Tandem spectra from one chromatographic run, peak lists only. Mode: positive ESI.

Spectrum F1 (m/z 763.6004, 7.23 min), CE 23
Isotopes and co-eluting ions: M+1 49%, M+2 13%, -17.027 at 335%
30-100% at m/z 184.0732.
5-30% at m/z 763.6003.

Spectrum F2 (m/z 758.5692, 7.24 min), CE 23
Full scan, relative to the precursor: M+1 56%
30-100% at m/z 184.0732.
5-30% at m/z 758.5694.

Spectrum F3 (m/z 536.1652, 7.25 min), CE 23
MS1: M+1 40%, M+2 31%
30-100% at m/z 503.1070,415.0366,299.0617.
5-30% at m/z 519.1385,359.0287,281.0510,239.0951,223.0635,167.0553,149.0449.
0-5% at m/z 536.1647,344.9766,300.0630,297.0831,221.0844.

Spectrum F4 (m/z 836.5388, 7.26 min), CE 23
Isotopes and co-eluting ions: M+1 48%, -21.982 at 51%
30-100% at m/z 768.5511.
5-30% at m/z 836.5424,709.4774,651.5336,585.4844,207.9981.
0-5% at m/z 769.5545,749.5048,629.5494,184.0734,146.9818.

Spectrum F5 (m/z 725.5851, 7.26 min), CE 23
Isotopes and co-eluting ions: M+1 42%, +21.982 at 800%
30-100% at m/z 184.0732.
5-30% at m/z 725.5848.

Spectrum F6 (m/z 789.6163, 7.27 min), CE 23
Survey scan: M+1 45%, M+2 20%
30-100% at m/z 649.5178,605.5496,184.0732.
5-30% at m/z 185.0770.
0-5% at m/z 731.4874,606.5543,352.2843,207.9981.

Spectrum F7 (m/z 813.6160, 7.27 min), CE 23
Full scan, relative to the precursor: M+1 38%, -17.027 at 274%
30-100% at m/z 184.0733.
5-30% at m/z 813.6158,207.9982.
0-5% at m/z 770.4774,672.5048,629.5494,628.5359,606.5536.

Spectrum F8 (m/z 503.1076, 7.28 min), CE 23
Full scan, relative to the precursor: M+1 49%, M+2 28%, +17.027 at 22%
30-100% at m/z 415.0366,299.0617.
5-30% at m/z 503.1070,359.0285,344.9765,341.0182,281.0510,239.0948,221.0844,167.0554,149.0448.
0-5% at m/z 416.0378,91.0573,73.0468.

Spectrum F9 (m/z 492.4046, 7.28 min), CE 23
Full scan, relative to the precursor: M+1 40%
30-100% at m/z 465.3962,447.3862,305.9772,246.2479,139.0695,137.9321,105.9988.

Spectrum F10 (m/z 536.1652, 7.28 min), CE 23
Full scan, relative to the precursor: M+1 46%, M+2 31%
30-100% at m/z 520.5084,506.1053,418.0350,302.0586,301.0589,300.0617,299.0614.
5-30% at m/z 522.1349,521.5123,417.0348,416.0353,362.0258,361.0256,360.0291,284.0501,283.0490,282.0519,281.0517,239.0954,224.0633,167.0555,149.0450.

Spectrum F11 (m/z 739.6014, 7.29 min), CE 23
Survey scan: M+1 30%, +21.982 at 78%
30-100% at m/z 184.0731.
5-30% at m/z 739.5968.
0-5% at m/z 680.5004,185.0769.

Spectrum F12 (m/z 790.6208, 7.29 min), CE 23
30-100% at m/z 605.5496,184.0732.
5-30% at m/z 790.6198,649.5177,606.5529,185.0768.
0-5% at m/z 747.4825,731.4864,207.9981.

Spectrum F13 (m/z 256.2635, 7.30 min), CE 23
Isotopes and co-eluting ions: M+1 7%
30-100% at m/z 256.2633.
0-5% at m/z 256.1864.

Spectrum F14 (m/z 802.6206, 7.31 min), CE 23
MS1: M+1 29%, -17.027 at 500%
30-100% at m/z 184.0732.
5-30% at m/z 802.6191,617.5497,185.0769.
0-5% at m/z 548.2749.

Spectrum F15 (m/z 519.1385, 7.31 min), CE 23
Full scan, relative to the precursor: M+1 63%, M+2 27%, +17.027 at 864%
30-100% at m/z 415.0367,299.0617.
5-30% at m/z 359.0283,344.9764,281.0510,239.0949,223.0638,221.0841,167.0555,149.0449.
0-5% at m/z 503.1056,415.0702,415.0012,341.0175,300.0607,91.0572,73.0467.

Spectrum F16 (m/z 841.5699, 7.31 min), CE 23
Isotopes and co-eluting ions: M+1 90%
30-100% at m/z 773.5825.
5-30% at m/z 774.5007,714.5091,656.5692,590.5159.
0-5% at m/z 774.5856,207.9982,184.0732,146.9818.

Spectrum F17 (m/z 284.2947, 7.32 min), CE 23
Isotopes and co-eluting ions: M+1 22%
30-100% at m/z 284.2946.

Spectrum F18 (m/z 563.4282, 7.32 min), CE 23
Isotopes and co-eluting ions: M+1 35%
30-100% at m/z 563.4276.
5-30% at m/z 563.5018.

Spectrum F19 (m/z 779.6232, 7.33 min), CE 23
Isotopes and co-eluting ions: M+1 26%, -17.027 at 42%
30-100% at m/z 184.0732.
5-30% at m/z 779.6216,721.4771,638.5224,186.0776,185.0770.
0-5% at m/z 597.4851.

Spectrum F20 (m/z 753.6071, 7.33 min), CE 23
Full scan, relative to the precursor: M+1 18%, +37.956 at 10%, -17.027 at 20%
30-100% at m/z 184.0732.
5-30% at m/z 753.6049,710.4814,612.5043,186.0777,185.0769,164.0082.
0-5% at m/z 694.5155.

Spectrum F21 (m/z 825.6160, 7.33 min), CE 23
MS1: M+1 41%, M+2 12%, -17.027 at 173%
30-100% at m/z 184.0732.
5-30% at m/z 825.6167.
0-5% at m/z 738.5068.

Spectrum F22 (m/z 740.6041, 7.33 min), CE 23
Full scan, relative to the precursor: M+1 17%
30-100% at m/z 184.0732.
5-30% at m/z 740.6055,185.0768.
0-5% at m/z 682.5123,681.4872,616.5316,599.5007.

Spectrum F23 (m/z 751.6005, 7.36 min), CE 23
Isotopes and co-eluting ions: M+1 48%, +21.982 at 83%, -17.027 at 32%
30-100% at m/z 184.0732.
5-30% at m/z 751.6002.

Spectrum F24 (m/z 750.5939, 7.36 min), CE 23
30-100% at m/z 184.0732.
5-30% at m/z 750.5912.

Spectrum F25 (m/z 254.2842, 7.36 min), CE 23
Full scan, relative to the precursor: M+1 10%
30-100% at m/z 254.2839.
0-5% at m/z 83.0855.

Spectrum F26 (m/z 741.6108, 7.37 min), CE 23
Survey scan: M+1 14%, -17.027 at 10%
30-100% at m/z 741.5997,682.5152,184.0733.
5-30% at m/z 601.5186,558.5226,186.0776,185.0769.
0-5% at m/z 617.5346,146.9817,86.0964.

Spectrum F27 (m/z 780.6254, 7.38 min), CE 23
30-100% at m/z 721.4767,639.5291,597.4847,184.0732.
5-30% at m/z 780.6266,738.5087,640.5326,596.5659,575.5026,186.0776,185.0769,146.9816,86.0963.
0-5% at m/z 722.4808,638.5214,598.4881,595.5557,187.0811,164.0083.

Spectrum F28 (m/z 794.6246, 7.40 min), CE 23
30-100% at m/z 735.4930,611.5003.
5-30% at m/z 736.4968,589.5184,184.0733,146.9817,86.0964.
0-5% at m/z 612.5050.

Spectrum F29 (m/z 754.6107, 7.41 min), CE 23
30-100% at m/z 613.5182.
5-30% at m/z 614.5220,327.2893,184.0732.
0-5% at m/z 754.6094,186.0776,185.0768.

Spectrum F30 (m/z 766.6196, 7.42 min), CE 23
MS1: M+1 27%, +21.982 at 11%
30-100% at m/z 184.0732.
5-30% at m/z 766.6198,185.0769.
0-5% at m/z 625.5186.

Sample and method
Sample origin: Homo sapiens
Mass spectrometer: Thermo Orbitrap Exploris 240
Sample: time: 72 hours post infection; strain: HFF-hTERT fibroblasts; material: cultured fibroblast cells; treatment: mock infection; infection status: Uninfected; sample source: Primary human fibroblast cells (HFF)
Project: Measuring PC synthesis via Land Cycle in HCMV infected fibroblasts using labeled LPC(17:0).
